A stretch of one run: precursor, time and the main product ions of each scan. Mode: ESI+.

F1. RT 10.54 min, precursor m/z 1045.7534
81.0287 10
87.0429 9
99.0793 9
117.0896 8
197.1140 7
291.2216 8
447.2869 11
505.3366 11
506.3320 7
563.3713 17
619.4023 11
621.4194 10
679.4603 18
680.4655 13
736.4788 8
737.5020 22
738.5114 20
795.5267 16
796.5401 13
853.5801 21
854.5945 14
911.6221 23
969.6863 10
1024.1809 9
1027.6962 11
1040.6945 7
1042.7565 11
1043.2612 12
1043.7646 9
1044.2273 33
1045.7515 100

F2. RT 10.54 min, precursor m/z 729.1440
142.9358 3
267.1752 4
291.1521 3
335.2235 5
387.2329 4
664.7636 3
669.9425 4
685.4335 43
686.3993 8
686.4406 34
687.1475 3
687.4489 6
705.0750 3
705.4809 9
705.8055 4
706.1490 66
706.2445 4
706.4808 100
706.8149 44
707.1399 13
707.4902 11
707.7927 3
707.8494 5
721.5182 4
725.1529 6
725.2924 4
725.4953 9
725.5841 21
725.8172 12
726.1522 4
726.5139 7
726.5673 8
726.6184 12
727.1971 5
727.4734 36

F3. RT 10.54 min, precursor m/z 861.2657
99.0793 5
157.1221 4
364.2503 3
438.3114 3
447.2883 3
505.3282 3
525.3508 3
554.3599 3
554.8799 4
583.4001 3
583.8907 4
699.9880 3
729.0333 4
737.5038 3
795.5605 3
796.5761 3
802.2137 3
802.8874 14
803.2224 35
803.5456 15
803.9026 6
804.2247 6
853.5836 5
856.0144 3
857.5619 5
857.6685 35
857.9886 4
858.5708 4
858.6780 22
858.9317 3
859.0630 6
859.2834 14
859.6116 24
859.7073 5
861.2637 100

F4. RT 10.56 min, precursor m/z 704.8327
99.0809 34
117.0899 63
157.1217 29
175.1314 54
186.1237 25
233.1742 38
267.1771 29
286.8574 22
305.8738 29
325.2200 33
331.2090 21
344.9004 25
365.1371 97
366.1401 25
371.2412 21
389.2494 41
409.2697 29
438.2862 40
447.2936 64
467.3129 53
496.3238 29
496.8323 26
505.3386 43
525.3464 28
554.8709 20
563.3754 43
621.4182 52
679.4630 60
699.1547 33
704.8349 100

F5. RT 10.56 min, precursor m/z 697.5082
81.0318 61
99.0798 59
117.0918 75
157.1015 29
157.1234 37
215.1469 34
233.1743 30
244.1659 45
247.8298 66
267.1734 100
273.1887 68
302.2052 35
305.8724 29
313.1988 40
325.2253 29
331.2069 31
380.2459 60
389.2523 73
409.2656 48
438.2849 46
438.7901 37
439.2880 33
447.2902 68
448.3020 33
467.3066 48
467.8099 33
496.3233 73
496.8289 48
505.3420 45
525.3547 58
525.8510 36
554.3701 49
583.3910 32
621.4169 42
641.4349 29
679.4577 44

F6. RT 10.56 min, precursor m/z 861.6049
87.0421 8
99.0817 8
409.2728 9
438.2856 6
447.2955 6
467.3053 5
496.8388 7
505.3398 6
525.3576 5
525.8519 7
553.3640 5
554.3688 5
583.3820 6
603.4077 7
612.4152 6
621.4189 5
641.9291 5
679.4534 7
706.4906 6
789.5783 8
795.5460 12
802.8844 21
803.2214 39
803.5588 25
803.8947 14
853.5864 9
854.5859 5
857.6656 34
858.1018 5
858.5964 13
858.6681 22
859.0817 5
859.2838 16
859.6134 46
859.9453 21
861.5972 100

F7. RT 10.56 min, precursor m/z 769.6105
134.0866 5
142.9424 6
182.8928 5
226.9501 6
255.1528 10
284.2625 5
287.2734 6
308.9439 5
337.1099 15
365.1410 8
438.2933 11
445.2786 7
455.3278 8
481.3272 6
517.8484 6
702.4130 5
706.1547 8
706.4851 9
707.4961 7
707.5930 5
712.4869 5
724.8203 6
744.5032 7
752.1617 5
755.1550 10
766.5571 15
766.6042 8
767.5785 9
767.6214 8
767.7117 6
769.6171 100

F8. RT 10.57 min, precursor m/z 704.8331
81.0308 15
87.0438 18
99.0810 25
117.0900 40
175.1343 27
186.1254 18
215.1443 15
233.1732 20
247.8320 32
267.1781 20
273.1879 24
302.2093 15
305.8726 17
306.2070 16
313.1988 18
325.2181 22
331.2261 15
363.9131 15
365.1373 83
389.2535 26
409.2704 15
438.2919 25
447.2938 28
467.3068 24
496.3328 24
505.3359 29
525.3470 16
554.3787 16
563.3799 29
621.4139 24
679.4623 36
699.1629 15
704.8345 100

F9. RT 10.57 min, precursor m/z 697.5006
87.0424 25
99.0811 50
101.0971 32
115.0780 29
117.0911 100
175.1343 48
186.1246 52
206.1389 30
215.1437 35
247.8280 63
267.1808 58
273.1884 54
305.8680 24
313.1975 29
331.2255 28
351.2271 27
380.2452 58
389.2538 82
409.2734 64
409.7685 39
438.2887 97
438.7916 22
447.2955 67
467.3079 76
496.3303 42
496.8311 25
505.3343 71
525.3479 48
554.3702 26
554.8762 22
563.3754 35
583.3883 38
621.4137 38
661.4442 24
679.4623 46
695.2223 31

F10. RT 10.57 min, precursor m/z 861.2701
117.0901 5
371.7435 3
409.2688 4
447.2847 4
467.3110 3
480.3276 4
496.8350 4
554.3765 4
554.8764 3
563.3733 4
583.3933 5
612.4160 6
641.9535 3
670.4437 3
706.1653 4
738.5029 3
795.5420 3
795.5840 3
802.8822 9
803.2220 29
803.5480 11
803.8948 14
804.8696 3
853.5983 6
855.6132 3
857.5755 3
857.6613 20
858.0748 3
858.5587 4
858.6046 4
858.6693 16
858.9203 3
859.2686 17
859.6185 24
859.6875 5
861.2659 100

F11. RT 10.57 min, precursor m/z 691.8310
87.0422 38
108.0881 55
117.0784 18
118.0941 29
137.1046 27
157.1218 27
175.1307 61
186.1220 18
215.1456 33
226.9147 17
233.1743 36
234.8336 29
243.1318 18
322.9687 16
337.1138 29
351.2404 17
368.2897 18
369.7699 19
389.2595 19
397.7746 23
429.2731 16
447.2899 24
505.3354 27
553.9402 20
559.5158 37
563.3748 24
621.4089 21
643.4424 18
679.4591 16
688.1359 23
688.4703 30
689.1180 17
689.4441 100
689.5821 19

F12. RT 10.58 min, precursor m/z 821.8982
81.0316 11
87.0432 10
101.0726 8
233.1728 6
313.2017 9
365.1277 7
496.3466 8
525.8546 7
679.4628 7
685.4326 8
706.1433 6
706.8259 12
737.5276 7
739.5060 6
764.1900 6
786.8658 7
800.3877 6
802.8886 25
803.2248 41
803.5584 25
803.8859 23
804.2114 6
804.2606 6
804.5992 6
818.1445 7
818.5586 13
818.9271 8
819.0655 7
819.2616 7
819.5883 7
819.6643 6
819.8942 22
820.2402 31
821.8893 100

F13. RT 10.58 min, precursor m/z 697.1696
81.0303 100
87.0463 48
99.0810 65
101.0954 84
115.0772 43
117.0915 88
157.1248 48
175.1335 71
186.1237 43
215.1513 48
233.1764 49
247.8297 100
248.1642 63
267.1778 86
273.1883 69
286.8582 55
302.2083 39
305.8735 97
325.2155 48
351.2262 43
380.2468 44
389.2533 83
409.2713 94
409.7718 45
438.2918 79
438.7898 60
447.2948 88
467.3063 95
496.3336 52
505.3461 53
525.3536 67
525.8540 46
621.4177 61
679.4551 56
694.9841 43
695.2347 40

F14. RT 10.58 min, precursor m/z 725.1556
87.0443 8
115.0758 7
117.0879 8
203.0286 5
287.6930 6
337.1042 8
438.2983 5
447.2941 6
465.0639 6
496.3273 6
587.5651 5
660.7500 6
664.4557 8
677.2925 6
685.4371 83
686.4403 44
705.8101 5
706.1547 88
706.4898 100
706.8211 60
707.1626 10
721.4130 6
721.5143 7
722.1603 8
722.5092 8
723.1718 12
723.4952 18
723.5762 13
725.1517 38

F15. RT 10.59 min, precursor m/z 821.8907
87.0451 5
200.1222 12
203.1277 5
229.1436 6
313.7283 5
337.1038 9
349.6736 5
452.2992 5
467.3082 6
487.3372 5
509.3130 6
619.4147 5
683.0016 5
706.3790 5
707.4952 7
791.5375 8
802.8892 27
803.2163 26
803.5525 21
803.8912 20
804.2403 7
806.2111 6
818.2040 6
818.5982 7
818.9247 5
818.9844 7
819.6007 9
819.9003 28
820.2409 49
821.8909 100

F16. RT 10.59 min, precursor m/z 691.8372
81.0705 51
87.0437 64
108.0903 32
115.0764 47
117.0882 93
137.1057 46
157.1238 31
166.1257 44
175.1334 44
186.1312 33
200.1214 35
215.1749 22
216.1584 25
244.1669 42
273.1860 35
290.7120 26
291.2166 34
293.2249 25
313.1982 38
337.1100 28
365.1216 28
367.2864 38
371.2445 27
438.2969 26
447.2578 23
447.2863 28
505.3358 45
525.2883 47
534.3365 24
537.3446 22
641.4391 30
679.4554 30
688.5062 47
689.4509 100
689.5358 30
689.5983 36

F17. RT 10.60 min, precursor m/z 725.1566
87.0448 6
117.0875 5
158.9661 4
233.1778 5
337.1083 7
466.2918 5
505.3412 7
524.8393 4
685.4387 53
686.4444 19
687.4377 5
705.4604 6
706.1525 67
706.4871 100
706.8210 56
707.1576 27
721.4989 5
722.6606 5
723.1700 5
723.5014 9
725.1594 85

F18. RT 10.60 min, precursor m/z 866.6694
87.0439 7
187.1052 5
200.1220 5
226.9580 7
231.1102 5
322.2391 6
365.1321 7
387.2631 5
415.9374 5
423.3046 5
483.4186 5
546.4376 6
706.4910 10
706.8497 6
725.1360 5
754.0013 5
764.1876 5
771.5938 6
803.2255 11
803.8796 6
821.5681 5
857.4951 5
857.5660 5
861.5330 5
862.1451 6
862.2706 19
862.5852 10
862.9047 9
863.5401 12
863.5839 12
863.8171 8
864.3873 5
864.5833 19
864.8339 5
864.9300 5
866.6757 100

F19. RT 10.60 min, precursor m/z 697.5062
81.0304 34
87.0445 31
99.0793 35
115.0764 30
117.0903 94
157.1221 67
175.1322 35
186.1252 28
233.1773 35
244.1689 63
247.8320 92
267.1795 78
273.1812 31
306.2131 29
313.2012 30
371.2557 32
380.2457 29
380.7408 27
389.2532 30
409.2692 100
429.2843 34
438.2878 100
447.2914 88
467.3096 76
467.8152 27
495.3286 34
496.3315 79
496.8333 47
505.3371 55
525.3566 47
563.3746 75
583.4009 36
621.4232 36
679.4701 45
694.9614 33
695.9839 30

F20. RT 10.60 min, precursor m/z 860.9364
101.0720 4
157.1036 4
305.8705 4
325.2228 8
337.1107 5
383.2598 6
467.3174 6
496.3340 8
505.3318 4
525.8557 9
563.3766 5
583.3828 4
612.4495 8
670.4442 4
705.8030 4
757.5391 4
778.5522 4
795.5424 5
802.8835 21
803.2213 25
803.5651 10
803.8934 9
853.5908 6
857.5672 4
857.6705 47
857.9677 5
858.6035 9
858.6767 25
859.0712 5
859.2757 17
860.9337 100

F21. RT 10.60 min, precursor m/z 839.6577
81.0315 8
83.0884 9
87.0440 7
173.0856 7
242.2803 8
267.1800 7
276.1810 7
309.2807 11
337.1147 7
365.1290 8
366.1490 9
401.2505 10
501.8482 7
557.3687 9
643.4257 7
682.6261 7
706.1497 7
706.4969 11
706.8203 10
750.4854 8
791.5695 7
813.2405 6
821.0615 9
821.8851 10
835.3792 7
835.5894 15
835.6601 9
835.7094 8
836.0702 9
836.5268 12
836.5879 11
837.2089 12
837.2410 15
837.5197 12
837.8976 9
839.6624 100

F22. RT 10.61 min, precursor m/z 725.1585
81.0322 6
87.0425 6
117.0901 6
261.1703 5
325.2232 5
380.2468 5
387.2372 8
619.4101 5
685.4338 60
686.4380 25
687.4479 5
700.8865 4
706.1469 95
706.3936 4
706.4850 91
706.7745 6
706.8234 48
707.1509 13
707.4872 9
721.5051 9
721.8367 5
723.1584 10
723.4999 15
723.5704 10
725.1555 100

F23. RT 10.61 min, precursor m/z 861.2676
81.0296 4
99.0815 4
175.1328 4
186.1241 3
233.1738 5
313.2039 5
331.2090 4
389.2518 4
438.2839 3
447.2963 3
525.3492 9
525.8533 4
583.3870 3
612.9141 5
670.9677 6
679.4507 3
706.4882 6
706.8100 3
802.8838 7
803.2229 18
803.5572 19
803.8856 11
804.0295 3
853.5814 5
854.5884 4
857.5834 5
857.6686 30
858.0560 4
858.5696 6
858.6646 11
858.8082 3
858.9275 3
859.2736 12
859.6036 16
859.6760 8
861.2650 100

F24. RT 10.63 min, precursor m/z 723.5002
81.0298 20
87.0431 24
157.1212 13
175.1308 22
200.1219 16
283.2648 20
296.2069 18
337.1017 17
365.1286 15
583.9009 13
685.4304 100
686.4317 43
706.1629 37
706.4797 48
706.7986 14
719.8452 14
720.6379 15
721.4501 20
721.5592 15
723.5010 90

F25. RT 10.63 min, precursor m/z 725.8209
87.0420 7
99.0834 6
115.0768 9
200.1181 10
438.2843 8
445.2743 6
447.2959 8
648.1167 7
670.9657 6
685.4297 53
686.4341 32
687.4471 10
706.1443 82
706.4848 100
706.8173 57
707.0225 7
707.1511 31
722.5089 9
723.1579 17
723.4938 33
723.8325 16
723.9897 9
724.1678 14
724.2377 16
725.8218 61

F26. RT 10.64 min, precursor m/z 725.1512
87.0429 20
175.1299 5
203.1250 4
466.2989 5
563.3583 5
587.5601 4
679.4706 5
685.4355 35
686.4440 16
687.4412 9
705.1106 5
706.1469 46
706.4827 51
706.8152 28
707.1048 4
707.1512 13
707.4857 7
721.4772 4
723.1606 13
723.5103 11
725.1536 100

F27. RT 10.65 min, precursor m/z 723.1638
81.0310 33
87.0428 30
117.0909 24
145.0840 16
157.1289 15
203.1277 25
258.1681 16
283.2587 18
296.2069 16
337.0977 19
394.2543 15
447.3069 15
544.8503 16
685.4365 100
686.4294 21
706.1478 33
706.4571 28
706.8232 21
709.4598 20
719.4848 29
719.6021 17
720.4841 26
720.6312 19
721.4982 24
723.1635 53

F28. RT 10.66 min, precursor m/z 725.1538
81.0306 4
87.0440 16
88.0482 4
99.0827 3
117.0915 8
186.1222 4
203.1269 3
233.1727 3
258.1633 6
267.1749 3
285.8561 3
287.6854 3
337.1053 3
374.2543 3
438.2920 3
503.3175 3
679.4570 6
685.4345 19
686.4359 9
706.1497 37
706.2148 3
706.4830 28
706.8219 20
707.1539 6
718.1679 3
721.5302 3
722.4943 3
722.5276 4
723.1647 21
723.5047 32
725.1521 100

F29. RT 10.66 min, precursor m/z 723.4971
81.0316 19
87.0434 91
175.1315 24
200.1186 17
203.1293 20
276.8445 17
283.2598 30
295.8609 19
319.2152 19
337.1086 37
422.7619 18
437.2906 17
475.2976 19
503.3233 22
505.3395 18
533.3315 17
685.4303 100
686.4415 52
706.1415 34
706.4778 60
706.8182 17
709.5005 19
721.4871 17
721.5883 23
721.8316 26

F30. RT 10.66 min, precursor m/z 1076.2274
81.0323 3
87.0458 12
88.0479 3
184.8878 3
200.1269 6
203.1313 4
255.0556 3
261.1638 3
331.2053 3
475.2884 3
480.3308 3
545.3578 3
639.3342 3
706.4859 3
706.8244 4
748.4875 3
816.0613 3
873.5902 3
902.1248 4
1040.5527 3
1047.7335 9
1048.2280 12
1048.7168 8
1049.2344 4
1049.2631 5
1052.7222 8
1053.2419 6
1053.6948 3
1054.4351 3
1055.7051 5
1073.2599 13
1073.6317 3
1073.7499 16
1074.2448 19
1074.7106 7
1076.2203 100

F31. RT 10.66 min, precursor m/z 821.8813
87.0443 6
99.0781 4
200.1211 7
261.1633 4
337.1036 7
441.2747 4
448.2954 5
505.4009 4
657.3647 4
719.4923 4
725.4802 4
763.5110 4
766.2449 4
798.5522 4
802.8860 16
803.2290 24
803.5499 19
803.8766 9
806.2123 8
806.5558 7
806.8822 8
818.6016 6
818.8912 4
819.2390 5
819.4215 4
819.5968 5
819.8929 16
820.1198 4
820.2264 24
821.8906 100

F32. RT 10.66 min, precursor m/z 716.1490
87.0445 21
115.0774 17
117.0877 15
145.0863 11
206.1403 9
226.9536 9
229.1399 9
233.1780 10
267.1068 9
269.7052 9
287.1873 9
330.2292 10
337.1067 9
365.1369 14
403.2440 12
447.2920 11
467.3082 14
495.3236 10
525.3553 21
554.3691 9
602.7258 13
647.5603 10
667.7986 10
708.4546 11
712.8074 19
713.7509 15
714.1699 24
714.4994 11
716.1514 100

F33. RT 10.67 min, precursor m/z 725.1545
81.0308 5
87.0430 6
99.0821 3
117.0898 4
145.0854 3
157.1231 2
186.1181 2
203.1296 2
229.1449 3
244.1646 2
267.1811 4
305.2019 2
325.2165 3
389.2635 3
429.2849 2
685.4390 16
686.4360 7
706.1513 12
706.4881 17
706.8226 10
707.1581 8
721.4990 2
721.8584 3
722.1540 2
722.4972 2
723.0209 2
723.1640 15
723.5024 16
725.1559 100

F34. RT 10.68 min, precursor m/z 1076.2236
87.0454 4
159.0691 4
206.1341 3
240.1350 3
261.1504 3
261.1870 3
337.0926 3
429.2793 3
650.4113 4
706.1523 4
706.8279 7
736.4720 3
770.5131 3
802.9186 4
922.4026 3
959.6197 3
960.1489 3
969.8809 3
1037.0814 4
1038.4906 3
1047.7135 8
1048.2482 8
1048.7430 6
1052.7211 2
1052.9203 3
1053.2377 7
1053.7229 7
1071.7258 3
1072.2802 3
1073.2444 18
1073.3193 3
1073.7523 17
1074.2612 13
1074.5306 3
1074.6882 7
1076.2312 100

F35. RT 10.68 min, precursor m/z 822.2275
175.1355 4
197.1158 5
447.2853 3
467.3069 4
496.8410 5
510.3298 5
525.8640 6
611.4145 3
626.4080 4
655.5598 4
706.1749 5
725.1541 8
733.4922 6
740.6540 3
785.5098 6
786.5276 4
802.8878 33
803.2198 24
803.5546 21
803.8859 7
804.5618 5
807.5549 4
818.2253 5
818.5533 6
818.9230 5
819.2523 4
819.5834 7
819.9070 21
820.2307 34
820.5609 24
822.2256 100

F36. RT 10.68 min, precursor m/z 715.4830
132.9896 12
186.1200 8
229.1401 9
315.2023 24
315.8797 9
337.1087 9
369.9257 9
409.2728 23
417.2399 11
429.2856 9
445.2763 10
495.8156 10
533.3586 8
559.3547 10
644.9886 9
655.3245 10
670.9578 9
675.6310 9
677.4383 8
693.4677 9
704.9779 9
712.1420 17
712.5513 11
712.7598 11
713.4629 10
713.5237 10
713.8436 11
715.4839 100

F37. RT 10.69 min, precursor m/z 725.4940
87.0441 17
175.1304 3
186.1237 3
200.1218 3
229.1430 3
233.1755 3
255.1574 3
447.2896 3
563.3847 3
685.4364 21
686.4413 8
687.4453 3
706.1541 16
706.4864 17
706.8258 10
707.1635 8
721.8278 3
722.1791 3
723.1705 14
723.4945 18
723.8428 20
725.4916 100

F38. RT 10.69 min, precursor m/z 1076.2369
87.0422 10
117.0889 4
203.1293 5
208.9622 2
226.9507 2
235.1623 3
270.1652 3
334.8906 3
442.8749 3
515.3082 2
728.4972 3
729.1805 2
733.4911 2
738.4573 3
795.5449 3
823.5849 2
987.4284 3
1026.7051 3
1032.3898 2
1047.2094 4
1047.7448 6
1048.2059 6
1048.7384 6
1049.2023 2
1052.7148 4
1053.2268 3
1060.3706 2
1071.0204 2
1073.2468 16
1073.7531 18
1074.1123 3
1074.2656 19
1076.2350 100

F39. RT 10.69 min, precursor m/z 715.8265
87.0203 9
87.0463 20
99.0802 27
101.0970 10
117.0919 12
175.1382 8
215.1494 19
233.1815 11
286.8548 9
287.1815 10
295.8550 11
305.8754 9
337.1061 21
359.9005 8
371.2368 9
374.7667 8
379.7523 7
387.2352 11
403.2452 9
417.2418 9
438.2832 13
445.2890 16
447.2950 12
466.8097 14
496.8342 10
525.3382 9
591.3787 10
633.4385 8
649.4171 8
670.9577 7
712.1472 12
713.5568 14
714.1620 12
715.8222 100

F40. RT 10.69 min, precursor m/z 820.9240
81.0311 49
87.0429 64
226.9497 33
229.1460 30
295.8687 31
313.2002 33
337.0975 38
362.2768 30
365.1365 33
452.7787 33
467.3181 35
481.3029 36
505.3247 33
517.3153 28
706.1469 38
706.4971 36
763.8427 37
786.5159 30
791.5786 29
802.8881 100
803.2079 93
803.5603 60
806.5336 28
817.0811 28
817.5526 42
817.6904 30
818.2452 48
818.4008 31
818.5812 72
818.8512 42
818.9313 31
819.0984 45
819.3262 30

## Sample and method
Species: Homo sapiens
Mass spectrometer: maXis
Preparation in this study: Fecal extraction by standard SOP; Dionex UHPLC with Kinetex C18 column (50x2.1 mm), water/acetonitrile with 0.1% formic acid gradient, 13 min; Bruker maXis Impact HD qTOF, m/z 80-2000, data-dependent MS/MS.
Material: feces
Dataset: Danone fermentation study
